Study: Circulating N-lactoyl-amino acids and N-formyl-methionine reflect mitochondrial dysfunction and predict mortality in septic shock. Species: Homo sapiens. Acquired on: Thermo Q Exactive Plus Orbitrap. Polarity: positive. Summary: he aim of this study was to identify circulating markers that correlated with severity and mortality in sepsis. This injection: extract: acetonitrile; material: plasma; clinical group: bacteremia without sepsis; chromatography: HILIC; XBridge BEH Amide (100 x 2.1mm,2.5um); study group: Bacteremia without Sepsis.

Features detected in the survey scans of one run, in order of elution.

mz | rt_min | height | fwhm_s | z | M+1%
98.919 | 3.87 | 9.8e4 | 12 | - | -
166.073 | 3.87 | 9.7e4 | 5 | - | -
614.777 | 3.87 | 9.5e4 | 6 | - | -
346.064 | 3.87 | 9.0e4 | 6 | - | -
718.022 | 3.87 | 8.9e4 | 7 | - | -
716.024 | 3.87 | 8.6e4 | 6 | - | -
436.244 | 3.87 | 8.5e4 | 6 | - | -
314.779 | 3.87 | 8.4e4 | 13 | - | -
97.040 | 3.87 | 7.7e4 | 27 | - | -
720.018 | 3.87 | 7.1e4 | 6 | - | -
272.795 | 3.87 | 6.1e4 | 12 | - | -
312.782 | 3.87 | 6.0e4 | 8 | - | -
345.003 | 3.87 | 5.7e4 | 8 | - | -
316.776 | 3.87 | 5.5e4 | 13 | - | -
200.859 | 3.87 | 5.4e4 | 13 | - | -
341.009 | 3.87 | 5.2e4 | 5 | - | -
101.035 | 3.87 | 4.7e4 | 25 | - | -
270.797 | 3.87 | 4.6e4 | 13 | - | -
284.116 | 3.87 | 3.8e4 | 21 | - | -
372.738 | 3.87 | 3.7e4 | 13 | - | -
274.792 | 3.87 | 3.7e4 | 6 | - | -
430.696 | 3.87 | 3.4e4 | 12 | - | -
388.712 | 3.87 | 3.2e4 | 11 | - | -
330.753 | 3.87 | 3.1e4 | 13 | - | -
118.065 | 3.89 | 2.6e5 | 10 | - | -
117.070 | 3.89 | 4.9e4 | 7 | - | -
91.054 | 3.91 | 9.7e5 | 6 | 1 | 8
173.130 | 3.91 | 8.6e5 | 9 | - | -
155.107 | 3.91 | 8.4e5 | 7 | 1 | 12
109.101 | 3.91 | 7.3e5 | 9 | 1 | 10
93.070 | 3.91 | 3.5e5 | 7 | - | -
173.371 | 3.91 | 1.4e5 | 6 | - | -
170.908 | 3.91 | 1.4e5 | 7 | - | -
136.112 | 3.91 | 1.4e5 | 7 | - | -
110.096 | 3.91 | 1.3e5 | 7 | - | -
310.165 | 3.91 | 1.0e5 | 7 | - | -
112.896 | 3.91 | 8.7e4 | 12 | - | -
112.112 | 3.91 | 8.7e4 | 9 | - | -
285.192 | 3.91 | 7.5e4 | 6 | - | -
195.149 | 3.91 | 7.4e4 | 7 | - | -
162.076 | 3.91 | 6.9e4 | 9 | - | -
178.123 | 3.91 | 6.7e4 | 7 | - | -
414.259 | 3.91 | 6.7e4 | 5 | - | -
126.128 | 3.91 | 5.9e4 | 9 | - | -
186.112 | 3.91 | 5.8e4 | 8 | - | -
649.323 | 3.91 | 5.7e4 | 10 | - | -
598.266 | 3.91 | 5.6e4 | 11 | - | -
178.035 | 3.91 | 5.1e4 | 21 | - | -
291.070 | 3.91 | 4.7e4 | 7 | - | -
71.049 | 3.91 | 4.5e4 | 7 | - | -
212.839 | 3.91 | 4.2e4 | 12 | - | -
168.066 | 3.91 | 4.0e4 | 10 | - | -
591.317 | 3.91 | 3.9e4 | 7 | - | -
71.061 | 3.91 | 3.9e4 | 70 | - | -
187.126 | 3.91 | 3.7e4 | 34 | - | -
128.933 | 3.91 | 3.6e4 | 11 | - | -
87.092 | 3.91 | 3.1e4 | 16 | - | -
437.231 | 3.91 | 3.0e4 | 5 | - | -
230.186 | 3.93 | 6.8e5 | 6 | 1 | 14
365.241 | 3.93 | 6.2e5 | 5 | 1 | 23
216.097 | 3.93 | 5.8e5 | 6 | - | -
235.142 | 3.93 | 5.6e5 | 5 | - | -
80.050 | 3.93 | 4.1e5 | 32 | - | -
332.014 | 3.93 | 3.4e5 | 7 | - | -
334.011 | 3.93 | 2.1e5 | 6 | - | -
310.032 | 3.93 | 2.1e5 | 6 | - | -
274.056 | 3.93 | 1.5e5 | 6 | - | -
312.029 | 3.93 | 1.4e5 | 6 | - | -
508.269 | 3.93 | 1.2e5 | 6 | - | -
252.074 | 3.93 | 1.0e5 | 6 | - | -
347.988 | 3.93 | 8.9e4 | 6 | - | -
445.181 | 3.93 | 7.8e4 | 5 | - | -
349.985 | 3.93 | 6.6e4 | 6 | - | -
199.181 | 3.93 | 5.6e4 | 42 | - | -
134.027 | 3.93 | 5.6e4 | 7 | - | -
535.268 | 3.93 | 5.5e4 | 5 | - | -
200.005 | 3.93 | 4.8e4 | 12 | - | -
254.071 | 3.93 | 4.6e4 | 6 | - | -
129.102 | 3.93 | 4.4e4 | 11 | - | -
202.994 | 3.93 | 4.3e4 | 12 | - | -
196.133 | 3.93 | 3.7e4 | 9 | - | -
214.836 | 3.93 | 3.4e4 | 12 | - | -
276.053 | 3.93 | 3.3e4 | 6 | - | -
581.238 | 3.93 | 3.0e4 | 11 | - | -
219.084 | 3.95 | 4.9e5 | 7 | - | -
173.164 | 3.95 | 1.6e5 | 5 | - | -
172.152 | 3.95 | 1.4e5 | 5 | - | -
224.128 | 3.95 | 1.3e5 | 7 | - | -
224.074 | 3.95 | 6.4e4 | 5 | - | -
170.081 | 3.95 | 6.3e4 | 11 | - | -
214.090 | 3.95 | 4.1e4 | 41 | - | -
88.022 | 3.95 | 4.0e4 | 24 | - | -
136.048 | 3.95 | 3.9e4 | 7 | - | -
117.102 | 3.95 | 3.0e4 | 21 | - | -
313.101 | 3.95 | 2.8e4 | 6 | - | -
125.071 | 3.97 | 1.7e5 | 53 | - | -
290.160 | 3.97 | 7.2e4 | 5 | - | -
158.027 | 3.97 | 6.5e4 | 5 | - | -
416.593 | 3.97 | 4.2e4 | 6 | - | -
236.998 | 3.97 | 3.9e4 | 6 | - | -
